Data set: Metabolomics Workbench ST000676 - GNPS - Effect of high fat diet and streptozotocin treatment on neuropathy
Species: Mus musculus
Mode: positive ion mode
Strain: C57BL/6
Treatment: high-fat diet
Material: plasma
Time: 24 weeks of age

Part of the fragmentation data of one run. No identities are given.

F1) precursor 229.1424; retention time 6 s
mz,intensity
55.0593,10
59.0546,8
59.0620,17
59.0674,11
81.0685,5
106.0315,14
109.1040,25
112.9786,15
115.9605,15
119.0825,4
124.9993,4
126.0912,20
127.0858,25
128.0681,49
128.9508,50
129.0490,26
135.9878,4
145.0939,4
146.9153,4
147.0565,8
161.0775,4
169.0914,9
169.9643,38
170.0950,23
173.1087,23
187.0980,33
187.1405,100
194.0821,15
211.0865,20
211.1338,57
212.1037,15
212.1469,25

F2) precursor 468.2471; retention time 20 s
mz,intensity
111.0420,4
129.0524,2
155.0686,30
173.0773,40
199.0886,2
199.1006,2
217.1033,68
235.1143,8
261.1297,10
323.1674,12
327.1531,2
345.1516,9
388.2494,2
389.1779,15
433.2025,100
433.4008,1
451.2131,67
468.2411,66

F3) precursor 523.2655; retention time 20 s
mz,intensity
111.0432,10
155.0706,51
173.0805,53
199.0944,4
208.1020,14
217.1075,83
218.1109,4
234.1360,4
261.1335,11
316.1521,10
323.1693,4
327.1416,5
345.1539,17
346.1610,3
347.1723,5
371.1733,5
378.1943,4
389.1835,32
397.6951,4
402.1939,3
411.2040,4
419.7066,10
424.2012,5
433.2098,60
434.2164,4
441.7212,9
442.2192,6
450.7277,9
451.2232,6
477.2353,30
496.7301,4
505.7437,16
506.2394,5
514.7480,22
515.2554,8
523.2641,100

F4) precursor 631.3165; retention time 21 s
mz,intensity
111.0445,4
155.0698,21
173.0809,26
199.0948,2
208.1007,3
217.1073,46
218.1116,2
261.1328,7
309.1343,2
316.1524,5
323.1748,2
327.1431,4
345.1569,9
347.1698,2
371.1725,2
389.1832,18
390.1802,2
424.2034,5
433.2094,38
434.2121,3
477.2340,13
494.7468,2
505.7457,2
527.7618,5
539.2751,2
549.7742,5
558.7751,5
561.2593,6
587.2697,3
604.7912,2
605.2839,13
613.7932,9
614.2834,2
622.8005,12
623.3063,2
631.3154,100

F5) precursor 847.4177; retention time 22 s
mz,intensity
155.0697,31
173.0806,28
217.1070,55
261.1315,18
345.1608,12
389.1809,39
424.2017,8
433.2074,100
434.2145,16
477.2351,21
478.2321,6
532.2520,8
561.2576,19
605.2818,34
649.3087,59
650.3082,7
660.2988,9
686.4447,7
688.4283,6
693.3246,15
694.3461,6
777.3428,11
794.3744,7
821.3810,21
829.8888,14
830.3516,7
838.8815,21
839.3586,7
839.4005,9
841.4143,6
841.6992,7
842.0512,8
844.6511,8

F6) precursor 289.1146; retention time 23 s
mz,intensity
62.0001,5
87.9770,1
96.9209,1
98.9189,1
105.0037,48
112.8951,12
114.8924,5
138.9335,1
149.0173,1
170.8507,1
172.8469,1
187.9955,1
191.0356,1
202.1205,3
206.9280,1
206.9838,1
207.0122,2
207.0407,1
217.1073,1
231.0171,2
245.1229,2
246.1010,1
272.0891,1
272.2666,1
289.1143,100

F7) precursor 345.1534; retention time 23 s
mz,intensity
96.9217,1
98.9184,10
104.9921,2
112.8963,3
114.8928,1
120.9659,2
136.9381,1
150.9769,1
164.9455,1
164.9911,1
180.9203,1
180.9660,2
186.9937,1
202.9707,1
203.0514,1
246.9501,2
260.9275,1
262.9254,31
262.9814,6
263.0540,1
270.8295,1
276.9016,1
284.9346,1
284.9703,1
284.9875,1
285.0968,1
328.0826,1
328.2083,1
345.1519,100

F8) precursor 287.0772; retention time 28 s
mz,intensity
78.9530,2
98.0364,1
100.0800,1
112.8969,1
120.9615,2
122.9235,4
122.9633,5
136.9391,5
142.0278,1
144.9275,2
152.9928,1
160.9603,1
185.0314,3
186.9939,2
201.0843,4
203.0946,1
204.9241,2
204.9688,15
205.0099,1
205.0846,3
218.9424,2
224.1565,1
226.9486,4
227.0119,1
227.0765,1
228.1042,1
233.1895,1
242.9600,6
245.1491,3
251.1928,1
252.1975,1
269.1539,2
269.2280,2
270.1778,2
270.2168,3
287.0798,100

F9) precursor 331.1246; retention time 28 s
mz,intensity
104.9923,92
166.9508,2
271.1032,100
331.1254,73

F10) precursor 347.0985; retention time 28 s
mz,intensity
120.9659,100
286.1726,1
287.0783,83
347.1000,52

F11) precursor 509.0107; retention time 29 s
mz,intensity
96.9187,1
123.0914,1
151.1218,1
187.0995,6
189.0968,4
260.1012,1
261.1101,5
277.0786,1
282.9641,1
283.0324,2
283.0672,1
283.1261,6
285.0693,1
287.0765,1
344.9823,1
395.0512,1
397.0429,7
399.0396,4
409.1464,1
411.1629,2
411.1789,1
425.1375,29
426.1443,2
427.0522,1
427.1374,24
447.1212,11
449.0163,1
449.0979,1
449.1297,1
449.1516,1
451.1326,1
474.1958,1
489.0835,1
507.3934,1
509.0107,100

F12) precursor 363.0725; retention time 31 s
mz,intensity
114.8921,4
136.9393,100
214.0461,1
284.0224,1
302.0228,4
303.0511,31
303.1222,2
346.0166,14
363.0741,21

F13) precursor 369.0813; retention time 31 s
mz,intensity
105.0701,6
112.8933,3
119.0825,1
120.9659,4
144.9310,4
150.9792,1
155.0721,1
164.9578,1
167.1074,3
175.1103,2
199.0065,1
254.2372,1
265.9810,7
269.0709,1
279.0047,3
279.0157,6
287.0466,2
287.0761,10
287.1284,16
287.1518,5
301.1388,20
306.9309,1
308.9929,2
309.0413,1
309.0723,7
309.1269,2
309.1852,1
309.2113,4
325.0161,4
325.1350,2
328.1232,2
351.1355,2
351.1858,2
352.2310,2
369.0793,100

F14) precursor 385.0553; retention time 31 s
mz,intensity
98.9742,3
114.8867,2
120.9685,3
136.9394,25
144.9330,3
165.0475,2
195.0024,3
255.0318,5
264.9978,3
265.0714,2
265.0938,3
266.0825,2
287.0714,4
287.1177,3
303.0508,29
303.1231,38
303.1443,7
317.1145,16
324.0076,4
325.0354,20
325.1049,13
326.1361,4
340.9803,5
341.1218,2
341.1386,2
343.1125,5
349.1587,4
367.1627,5
367.2334,2
367.2753,3
367.9971,5
368.1956,3
368.2592,6
368.2697,2
368.3977,4
385.0555,100

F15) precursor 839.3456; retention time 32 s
mz,intensity
425.1357,64
451.7278,2
453.1669,100
839.3427,12

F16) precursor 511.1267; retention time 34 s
mz,intensity
97.0766,4
285.1431,4
369.0711,1
437.1977,18
451.0761,2
453.1680,100
511.1290,46

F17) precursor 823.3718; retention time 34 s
mz,intensity
409.1638,29
437.1949,100
453.1684,1
823.3716,31

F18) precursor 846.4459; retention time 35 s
mz,intensity
119.0851,13
135.0799,6
281.1392,14
295.1187,5
397.2031,5
413.8956,2
415.2126,100
430.8693,1
432.2392,57
846.4470,20

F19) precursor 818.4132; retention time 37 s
mz,intensity
105.0702,1
119.0855,9
135.0806,3
267.1241,2
281.1387,6
295.1182,1
387.1818,30
397.1996,1
404.2082,20
415.2135,100
432.2401,55
818.4153,34

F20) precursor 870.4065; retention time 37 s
mz,intensity
453.1683,22
454.1727,42
455.1704,100
456.1728,82

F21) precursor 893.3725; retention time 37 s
mz,intensity
437.1974,2
438.1989,1
453.1688,100
454.1765,7
478.1664,5
479.1674,88
479.2696,2
875.3546,2
893.3732,58

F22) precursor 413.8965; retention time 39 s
mz,intensity
83.0467,9
88.1103,19
119.0847,100
120.0902,22
133.0731,12
135.0759,18
177.0876,7
261.1058,16
263.1327,60
277.1733,17
396.9182,15
397.0709,40
397.1919,76
397.2270,30
397.2650,20

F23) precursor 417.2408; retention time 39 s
mz,intensity
69.0340,1
91.0540,2
107.0852,2
108.0893,2
117.0715,1
118.0743,1
119.0852,100
120.0887,70
121.0922,19
129.0531,1
133.0642,2
134.0673,2
135.0799,10
136.0831,6
137.0858,3
147.0638,1
174.1845,2
281.1392,1
282.1439,3
283.1454,3
296.1203,2
297.1223,2
399.2069,3

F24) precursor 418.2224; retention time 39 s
mz,intensity
79.0594,1
107.0826,1
108.0907,1
109.0923,1
115.0522,1
117.0700,1
119.0849,40
120.0880,37
121.0898,10
122.0947,1
133.0660,2
134.0668,1
135.0793,5
136.0828,3
136.0927,1
137.0885,1
138.0919,1
149.0615,1
174.1863,2
175.1845,1
231.1060,1
233.1204,1
267.1311,1
282.1407,1
283.1471,3
284.1537,2
298.1281,2
327.1563,1
383.1719,1
383.2331,3
383.3183,1
401.2105,4
401.2367,1
401.2810,1
401.3488,1
418.2230,100

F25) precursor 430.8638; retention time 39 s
mz,intensity
98.9862,2
105.0705,5
107.0868,1
119.0854,5
120.0878,2
129.0525,3
133.0634,100
135.0794,2
147.0607,2
151.0764,4
261.1092,2
279.1243,17
281.1315,2
296.1979,1
297.1338,78
320.9170,4
396.1883,2
413.1980,4
414.2010,8
415.2079,8

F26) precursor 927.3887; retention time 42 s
mz,intensity
453.1634,10
513.1241,2
513.1810,100
867.3688,30
927.3887,62

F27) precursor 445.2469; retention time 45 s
mz,intensity
59.0626,15
98.9836,6
208.9534,12
318.9254,16
428.8904,61
445.2480,100

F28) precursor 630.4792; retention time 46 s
mz,intensity
89.0593,2
133.0871,5
177.1105,4
195.1202,1
195.1320,1
199.1704,1
215.1174,1
215.1302,2
216.1219,1
216.1407,1
216.1539,1
216.2296,2
221.1382,1
239.1510,5
244.2276,13
283.1731,5
327.2049,5
371.2295,1
371.2441,1
375.3110,2
415.2187,2
415.2553,16
416.2072,1
419.3411,2
437.1824,1
437.2021,3
438.2016,2
463.3634,1
507.3929,1
570.2295,1
595.4266,4
613.2558,1
613.3319,2
613.4281,3
613.4576,6
630.4791,100

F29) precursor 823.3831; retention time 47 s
mz,intensity
409.1738,16
437.1942,100
823.3821,43

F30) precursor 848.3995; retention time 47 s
mz,intensity
119.0852,12
120.0885,5
135.0801,3
136.0833,1
281.1392,6
282.1415,5
283.1436,2
295.1176,2
296.1218,1
397.2029,1
398.2055,2
399.2090,1
415.2124,72
416.2165,100
417.2196,69
432.2392,21
433.2429,31
434.2458,22
641.2883,1

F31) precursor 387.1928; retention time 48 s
mz,intensity
71.0494,1
83.0499,3
105.0710,2
129.0692,1
133.0652,1
175.0151,28
202.1362,1
227.0456,2
228.0545,1
231.0800,4
258.0618,2
275.0684,9
313.1169,6
314.1256,22
331.1325,75
369.1759,1
370.1870,39
387.1960,100

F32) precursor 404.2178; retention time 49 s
mz,intensity
105.0706,1
175.0144,15
227.0466,1
231.0759,4
275.0682,6
331.1319,62
387.1946,100
404.2203,9

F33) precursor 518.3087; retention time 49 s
mz,intensity
88.1117,2
102.1249,3
103.0863,3
104.0708,2
104.1077,1
119.0858,31
129.0543,2
133.0633,2
135.0811,9
147.0656,2
159.1181,1
165.0766,2
184.0708,4
279.1232,2
281.1418,7
295.1151,2
297.1359,4
299.1515,1
367.2111,2
397.2011,2
415.2126,100
416.2147,2
417.2155,2
458.1591,1
477.1353,2
500.2512,2
501.2863,49
518.3131,62

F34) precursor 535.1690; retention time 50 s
mz,intensity
437.1942,11
453.1698,100
475.1502,17
535.1686,38

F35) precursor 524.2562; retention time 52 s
mz,intensity
331.1316,10
339.0400,1
377.0929,4
387.1942,7
395.1031,18
433.1546,7
451.1655,100
507.2281,8
524.2621,26

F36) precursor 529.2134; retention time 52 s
mz,intensity
115.0880,2
119.0852,1
409.1752,20
415.2098,2
416.2158,5
469.1339,1
473.1478,100
529.2105,53

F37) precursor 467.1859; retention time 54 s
mz,intensity
71.0605,2
133.0920,1
184.0670,1
230.2377,1
316.1096,1
337.0324,1
338.0177,2
355.0651,1
393.0854,1
394.0910,10
394.1237,1
407.1780,1
407.2705,3
450.1483,12
450.1956,1
450.2131,2
467.1834,100

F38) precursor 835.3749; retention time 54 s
mz,intensity
287.1456,1
419.1803,4
420.1890,8
421.1664,4
421.2145,100
437.1956,83
438.1957,2
453.1752,2

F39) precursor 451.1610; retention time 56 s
mz,intensity
83.0518,4
98.9850,9
117.0097,3
119.0843,13
120.0885,7
135.0200,3
147.0220,6
165.0310,12
173.0830,2
175.0163,24
181.0300,2
210.9500,4
211.9582,4
227.0508,3
231.0802,7
275.0709,11
313.1212,4
313.1402,3
320.9224,5
321.0215,2
321.0372,5
321.9212,3
323.9233,5
331.1325,82
339.0416,12
347.0708,3
369.1686,3
369.1873,2
377.0963,32
387.1952,31
391.2001,2
395.1030,100
433.1561,37
433.8914,42
434.1880,60
434.8739,3

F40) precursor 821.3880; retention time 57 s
mz,intensity
407.1298,1
407.1849,78
423.1624,1
437.1957,100
453.1704,10
479.2372,1
821.3922,50
